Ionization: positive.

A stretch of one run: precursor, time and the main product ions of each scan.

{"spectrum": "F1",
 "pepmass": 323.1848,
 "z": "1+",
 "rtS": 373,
 "ions": [[93.0697, 24], [95.0854, 23], [107.0854, 24], [109.0647, 22], [121.1011, 22], [159.1167, 24], [259.1326, 33], [259.1688, 22], [263.0910, 26], [287.1275, 23], [287.1635, 42], [305.1373, 34], [305.1740, 54], [323.1826, 100]]}

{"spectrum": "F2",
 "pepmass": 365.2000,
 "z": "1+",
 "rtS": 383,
 "ions": [[95.0490, 45], [107.0854, 54], [109.0646, 54], [115.0754, 48], [123.0802, 50], [135.0802, 47], [145.1006, 47], [161.0955, 45], [283.1689, 62], [301.1427, 62], [301.1790, 77], [329.1740, 86], [347.1463, 48], [347.1849, 100]]}

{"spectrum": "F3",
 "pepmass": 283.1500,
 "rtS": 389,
 "ions": [[95.0854, 54], [107.0854, 82], [113.0595, 45], [121.1010, 49], [125.0959, 94], [155.1063, 50], [159.1165, 52], [181.0857, 56], [201.1271, 46], [205.1222, 67], [219.1377, 92], [223.1320, 76], [247.1324, 92], [265.1431, 100]]}

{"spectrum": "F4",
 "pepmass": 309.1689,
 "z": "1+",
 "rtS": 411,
 "ions": [[93.0698, 36], [95.0854, 41], [107.0853, 39], [109.1010, 37], [111.0803, 65], [119.0854, 32], [145.1010, 32], [155.1065, 47], [245.1533, 52], [273.1480, 37], [273.1841, 37], [291.1585, 64], [291.1946, 56], [309.1731, 100]]}

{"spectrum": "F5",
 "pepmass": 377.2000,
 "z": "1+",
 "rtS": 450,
 "ions": [[81.0698, 55], [93.0696, 48], [95.0852, 63], [107.0855, 61], [109.0648, 63], [109.1011, 47], [119.0856, 55], [121.1012, 55], [133.1011, 54], [161.0961, 45], [313.1786, 55], [341.1743, 50], [359.1842, 100], [359.2216, 61]]}

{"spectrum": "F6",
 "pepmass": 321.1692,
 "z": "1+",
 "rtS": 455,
 "ions": [[93.0697, 28], [95.0853, 29], [107.0854, 36], [109.1011, 27], [119.0854, 29], [121.1010, 29], [133.1009, 27], [191.1062, 29], [257.1531, 29], [275.1638, 28], [285.1840, 31], [303.1580, 52], [303.1946, 41], [321.1669, 100]]}

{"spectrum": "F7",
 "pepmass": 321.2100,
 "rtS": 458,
 "ions": [[81.0700, 53], [93.0697, 61], [107.0854, 84], [119.0853, 61], [121.1009, 55], [133.1010, 64], [135.0803, 55], [145.1010, 61], [151.1115, 66], [257.1542, 59], [285.1842, 62], [303.1579, 100], [303.1945, 95], [304.1639, 65]]}

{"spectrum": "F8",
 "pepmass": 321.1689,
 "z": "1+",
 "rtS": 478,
 "ions": [[95.0853, 49], [105.0696, 55], [107.0854, 47], [109.1009, 45], [119.0854, 44], [133.1010, 49], [145.1009, 44], [229.1583, 55], [257.1534, 47], [275.1635, 45], [285.1839, 45], [303.1578, 62], [303.1942, 59], [321.1661, 100]]}

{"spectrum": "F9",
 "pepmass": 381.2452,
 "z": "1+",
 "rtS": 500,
 "ions": [[81.0698, 22], [93.0697, 23], [95.0854, 24], [105.0696, 19], [107.0853, 20], [109.1010, 17], [119.0854, 18], [121.0647, 14], [121.1010, 22], [123.0802, 15], [133.1008, 18], [145.1009, 17], [177.1270, 19], [381.2480, 100]]}

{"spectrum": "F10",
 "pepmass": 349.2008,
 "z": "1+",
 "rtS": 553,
 "ions": [[95.0853, 33], [107.0853, 50], [109.1011, 29], [119.0853, 29], [133.1009, 25], [145.1009, 25], [159.1168, 24], [271.1688, 27], [285.1842, 33], [313.1784, 27], [331.1881, 38], [331.2264, 26], [332.1939, 39], [349.1963, 100]]}

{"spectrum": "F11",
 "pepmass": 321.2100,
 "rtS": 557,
 "ions": [[81.0699, 84], [93.0697, 72], [95.0854, 93], [107.0853, 97], [109.1010, 77], [119.0853, 89], [121.1010, 85], [125.0958, 66], [127.1115, 76], [133.1009, 100], [145.1009, 79], [285.1843, 66], [303.1945, 91], [303.2310, 65]]}

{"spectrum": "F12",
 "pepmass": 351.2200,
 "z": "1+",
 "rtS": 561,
 "ions": [[81.0699, 68], [93.0698, 59], [95.0854, 88], [107.0854, 85], [109.1011, 86], [119.0854, 74], [121.1010, 80], [133.1012, 71], [145.1010, 67], [147.1165, 67], [159.1168, 89], [287.1999, 86], [315.1947, 100], [333.2030, 91]]}
